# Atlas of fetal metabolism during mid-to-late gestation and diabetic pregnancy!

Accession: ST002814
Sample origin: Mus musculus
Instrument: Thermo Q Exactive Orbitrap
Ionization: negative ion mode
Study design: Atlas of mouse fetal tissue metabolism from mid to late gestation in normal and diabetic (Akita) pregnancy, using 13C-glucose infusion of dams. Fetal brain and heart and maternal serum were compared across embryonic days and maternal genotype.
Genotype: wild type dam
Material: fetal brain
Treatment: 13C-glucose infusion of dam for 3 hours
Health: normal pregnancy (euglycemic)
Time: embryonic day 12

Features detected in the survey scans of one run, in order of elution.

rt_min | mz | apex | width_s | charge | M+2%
8.78 | 708.056 | 4.6e4 | 13 | - | -
8.78 | 179.990 | 4.1e4 | 19 | - | -
8.78 | 145.018 | 3.8e4 | 13 | - | -
8.78 | 201.050 | 3.7e4 | 16 | - | -
8.78 | 231.026 | 3.5e4 | 19 | - | -
8.78 | 195.967 | 3.4e4 | 16 | - | -
8.78 | 350.047 | 3.2e4 | 16 | - | -
8.78 | 246.024 | 3.1e4 | 19 | - | -
8.78 | 318.976 | 2.7e4 | 13 | - | -
8.78 | 448.110 | 2.7e4 | 22 | - | -
8.78 | 140.001 | 2.6e4 | 16 | - | -
8.78 | 324.993 | 2.6e4 | 13 | - | -
8.78 | 184.059 | 2.6e4 | 22 | - | -
8.78 | 94.991 | 2.5e4 | 22 | - | -
8.78 | 307.149 | 2.5e4 | 16 | - | -
8.78 | 492.115 | 2.3e4 | 13 | - | -
8.78 | 589.020 | 2.2e4 | 13 | - | -
8.78 | 755.069 | 2.0e4 | 13 | - | -
8.78 | 156.065 | 1.9e4 | 38 | - | -
8.78 | 127.075 | 1.7e4 | 13 | - | -
8.84 | 266.086 | 1.8e5 | 19 | - | -
8.84 | 347.037 | 1.5e5 | 19 | 1 | 19
8.84 | 219.060 | 1.3e5 | 16 | - | -
8.84 | 217.987 | 9.0e4 | 19 | - | -
8.84 | 274.139 | 7.8e4 | 19 | - | -
8.84 | 161.007 | 7.0e4 | 28 | - | -
8.84 | 140.014 | 5.6e4 | 22 | - | -
8.84 | 303.092 | 4.4e4 | 13 | - | -
8.84 | 246.071 | 4.4e4 | 16 | - | -
8.84 | 140.054 | 3.8e4 | 19 | - | -
8.84 | 201.984 | 3.0e4 | 13 | - | -
8.84 | 182.977 | 2.4e4 | 32 | - | -
8.84 | 447.092 | 2.0e4 | 13 | - | -
8.84 | 89.041 | 1.9e4 | 25 | - | -
8.89 | 259.969 | 1.9e5 | 16 | - | -
8.89 | 400.987 | 1.4e5 | 13 | - | -
8.89 | 379.005 | 1.3e5 | 13 | - | -
8.89 | 320.073 | 1.1e5 | 16 | - | -
8.89 | 297.953 | 7.2e4 | 13 | - | -
8.89 | 139.990 | 3.9e4 | 32 | - | -
8.89 | 221.058 | 3.2e4 | 19 | - | -
8.89 | 210.032 | 2.9e4 | 22 | - | -
8.89 | 166.064 | 1.9e4 | 47 | - | -
8.94 | 335.963 | 2.2e5 | 16 | - | -
8.94 | 322.042 | 1.8e5 | 19 | - | -
8.94 | 229.010 | 1.7e5 | 22 | 1 | 15
8.94 | 103.002 | 1.7e5 | 22 | - | -
8.94 | 357.945 | 1.6e5 | 16 | - | -
8.94 | 203.065 | 9.0e4 | 19 | - | -
8.94 | 182.008 | 8.1e4 | 25 | - | -
8.94 | 138.018 | 6.9e4 | 38 | - | -
8.94 | 364.063 | 6.9e4 | 13 | - | -
8.94 | 291.010 | 6.5e4 | 13 | - | -
8.94 | 252.037 | 6.0e4 | 25 | - | -
8.94 | 96.955 | 4.6e4 | 19 | - | -
8.94 | 217.045 | 3.0e4 | 13 | - | -
8.94 | 182.896 | 2.7e4 | 53 | - | -
8.94 | 284.006 | 2.5e4 | 13 | - | -
8.94 | 194.995 | 2.5e4 | 16 | - | -
8.99 | 433.940 | 1.3e5 | 16 | - | -
8.99 | 96.978 | 1.2e5 | 25 | - | -
8.99 | 455.922 | 1.1e5 | 16 | - | -
8.99 | 326.987 | 9.6e4 | 16 | - | -
8.99 | 395.998 | 8.3e4 | 19 | - | -
8.99 | 523.995 | 7.3e4 | 19 | - | -
8.99 | 553.898 | 5.6e4 | 13 | - | -
8.99 | 314.878 | 4.6e4 | 19 | - | -
8.99 | 404.050 | 4.2e4 | 25 | - | -
8.99 | 280.034 | 4.2e4 | 25 | - | -
8.99 | 182.995 | 4.0e4 | 57 | - | -
8.99 | 511.959 | 3.6e4 | 19 | - | -
8.99 | 629.892 | 3.5e4 | 16 | - | -
8.99 | 272.922 | 3.1e4 | 25 | - | -
8.99 | 397.077 | 2.3e4 | 13 | - | -
8.99 | 255.911 | 2.3e4 | 19 | - | -
8.99 | 503.158 | 1.9e4 | 16 | - | -
8.99 | 216.914 | 1.8e4 | 25 | - | -
9.05 | 220.882 | 2.0e5 | 16 | - | -
9.05 | 238.892 | 1.9e5 | 19 | - | -
9.05 | 265.041 | 1.7e5 | 29 | - | -
9.05 | 105.017 | 1.7e5 | 22 | - | -
9.05 | 196.949 | 1.5e5 | 19 | - | -
9.05 | 134.032 | 1.4e5 | 22 | - | -
9.05 | 122.905 | 1.3e5 | 19 | - | -
9.05 | 531.915 | 1.1e5 | 13 | - | -
9.05 | 236.901 | 1.0e5 | 22 | - | -
9.05 | 294.926 | 9.6e4 | 19 | - | -
9.05 | 98.972 | 9.3e4 | 29 | - | -
9.05 | 285.017 | 8.7e4 | 22 | - | -
9.05 | 336.869 | 8.5e4 | 16 | - | -
9.05 | 489.990 | 8.1e4 | 19 | - | -
9.05 | 318.858 | 7.9e4 | 16 | - | -
9.05 | 352.888 | 7.2e4 | 22 | - | -
9.05 | 280.011 | 6.7e4 | 22 | - | -
9.05 | 387.115 | 5.2e4 | 19 | - | -
9.05 | 651.874 | 5.0e4 | 19 | - | -
9.05 | 179.080 | 4.8e4 | 19 | - | -
9.05 | 139.005 | 4.5e4 | 32 | - | -
9.05 | 274.937 | 4.4e4 | 19 | - | -
9.05 | 232.978 | 3.5e4 | 38 | - | -
9.05 | 311.167 | 3.5e4 | 657 | - | -
9.05 | 137.939 | 3.1e4 | 507 | - | -
9.05 | 749.850 | 3.1e4 | 13 | - | -
9.05 | 330.877 | 2.6e4 | 19 | - | -
9.05 | 314.978 | 2.0e4 | 19 | - | -
9.10 | 118.012 | 1.8e5 | 13 | - | -
9.10 | 512.819 | 1.7e5 | 19 | - | -
9.10 | 161.044 | 1.4e5 | 22 | - | -
9.10 | 299.013 | 1.4e5 | 25 | - | -
9.10 | 363.017 | 1.1e5 | 19 | - | -
9.10 | 320.065 | 1.1e5 | 13 | - | -
9.10 | 510.857 | 1.1e5 | 22 | - | -
9.10 | 454.973 | 1.1e5 | 19 | 1 | -
9.10 | 360.007 | 1.0e5 | 19 | - | -
9.10 | 96.971 | 9.0e4 | 22 | - | -
9.10 | 414.843 | 8.9e4 | 19 | - | -
9.10 | 222.060 | 8.3e4 | 22 | - | -
9.10 | 543.026 | 8.2e4 | 19 | - | -
9.10 | 158.923 | 8.0e4 | 19 | - | -
9.10 | 162.956 | 8.0e4 | 705 | - | -
9.10 | 194.916 | 7.7e4 | 22 | - | -
9.10 | 177.002 | 7.6e4 | 22 | - | -
9.10 | 134.057 | 7.4e4 | 13 | - | -
9.10 | 114.988 | 6.9e4 | 9 | - | -
9.10 | 396.989 | 6.1e4 | 25 | - | -
9.10 | 504.008 | 6.0e4 | 25 | - | -
9.10 | 560.136 | 5.8e4 | 16 | - | -
9.10 | 610.795 | 5.8e4 | 19 | - | -
9.10 | 738.979 | 5.8e4 | 16 | - | -
9.10 | 432.853 | 5.7e4 | 22 | - | -
9.10 | 641.002 | 5.6e4 | 13 | - | -
9.10 | 448.060 | 5.6e4 | 16 | - | -
9.10 | 96.942 | 4.9e4 | 22 | - | -
9.10 | 276.030 | 4.8e4 | 16 | - | -
9.10 | 608.832 | 4.4e4 | 16 | - | -
9.10 | 488.873 | 4.3e4 | 16 | - | -
9.10 | 96.993 | 4.3e4 | 22 | - | -
9.10 | 601.984 | 3.7e4 | 19 | - | -
9.10 | 662.983 | 3.2e4 | 16 | - | -
9.10 | 185.074 | 3.0e4 | 13 | - | -
9.10 | 460.993 | 3.0e4 | 13 | - | -
9.10 | 152.033 | 2.8e4 | 145 | - | -
9.10 | 96.981 | 2.7e4 | 44 | - | -
9.10 | 359.117 | 2.7e4 | 13 | - | -
9.10 | 394.843 | 2.6e4 | 16 | - | -
9.10 | 428.854 | 2.6e4 | 13 | - | -
9.10 | 565.008 | 2.4e4 | 22 | - | -
9.10 | 232.900 | 2.2e4 | 25 | - | -
9.10 | 475.986 | 2.1e4 | 16 | - | -
9.15 | 132.991 | 2.1e5 | 19 | - | -
9.15 | 274.024 | 1.8e5 | 13 | - | -
9.15 | 262.031 | 1.7e5 | 29 | 1 | -
9.15 | 133.032 | 1.7e5 | 16 | - | -
9.15 | 264.034 | 1.6e5 | 16 | - | -
9.15 | 133.003 | 1.4e5 | 22 | - | -
9.15 | 192.049 | 1.2e5 | 16 | - | -
9.15 | 362.011 | 1.2e5 | 16 | - | -
9.15 | 308.990 | 1.0e5 | 16 | - | -
9.15 | 278.029 | 9.5e4 | 13 | - | -
9.15 | 316.952 | 8.6e4 | 19 | - | -
9.15 | 386.967 | 8.5e4 | 16 | - | -
9.15 | 72.991 | 7.8e4 | 22 | - | -
9.15 | 237.979 | 7.4e4 | 13 | - | -
9.15 | 133.002 | 7.2e4 | 28 | - | -
9.15 | 72.015 | 7.1e4 | 22 | - | -
9.15 | 198.916 | 7.1e4 | 32 | - | -
9.15 | 196.893 | 6.6e4 | 22 | - | -
9.15 | 96.964 | 6.2e4 | 22 | - | -
9.15 | 532.838 | 6.1e4 | 22 | - | -
9.15 | 350.947 | 5.9e4 | 16 | - | -
9.15 | 412.867 | 5.8e4 | 25 | - | -
9.15 | 406.031 | 5.2e4 | 32 | - | -
9.15 | 309.993 | 5.1e4 | 13 | - | -
9.15 | 201.036 | 4.9e4 | 25 | - | -
9.15 | 534.801 | 4.6e4 | 19 | - | -
9.15 | 154.994 | 3.9e4 | 22 | - | -
9.15 | 166.973 | 3.6e4 | 13 | - | -
9.15 | 73.019 | 3.4e4 | 16 | - | -
9.15 | 267.034 | 3.2e4 | 16 | - | -
9.15 | 351.035 | 3.0e4 | 16 | - | -
9.20 | 118.012 | 1.8e5 | 13 | - | -
9.20 | 133.054 | 1.6e5 | 9 | - | -
9.20 | 269.976 | 1.4e5 | 16 | - | -
9.20 | 387.007 | 1.2e5 | 16 | 1 | -
9.20 | 96.958 | 1.1e5 | 35 | - | -
9.20 | 252.971 | 1.1e5 | 22 | 1 | -
9.20 | 364.942 | 1.1e5 | 16 | - | -
9.20 | 290.034 | 1.1e5 | 19 | - | -
9.20 | 291.038 | 9.2e4 | 16 | - | -
9.20 | 96.979 | 8.8e4 | 19 | - | -
9.20 | 293.045 | 7.3e4 | 16 | - | -
9.20 | 200.984 | 6.9e4 | 19 | - | -
9.20 | 395.061 | 6.4e4 | 25 | - | -
9.20 | 434.861 | 6.0e4 | 25 | - | -
9.20 | 310.997 | 5.1e4 | 16 | - | -
9.20 | 389.014 | 5.0e4 | 13 | - | -
9.20 | 361.015 | 4.8e4 | 13 | - | -
9.20 | 390.017 | 4.7e4 | 13 | - | -
9.20 | 454.835 | 4.1e4 | 25 | - | -
9.20 | 236.986 | 4.0e4 | 25 | - | -
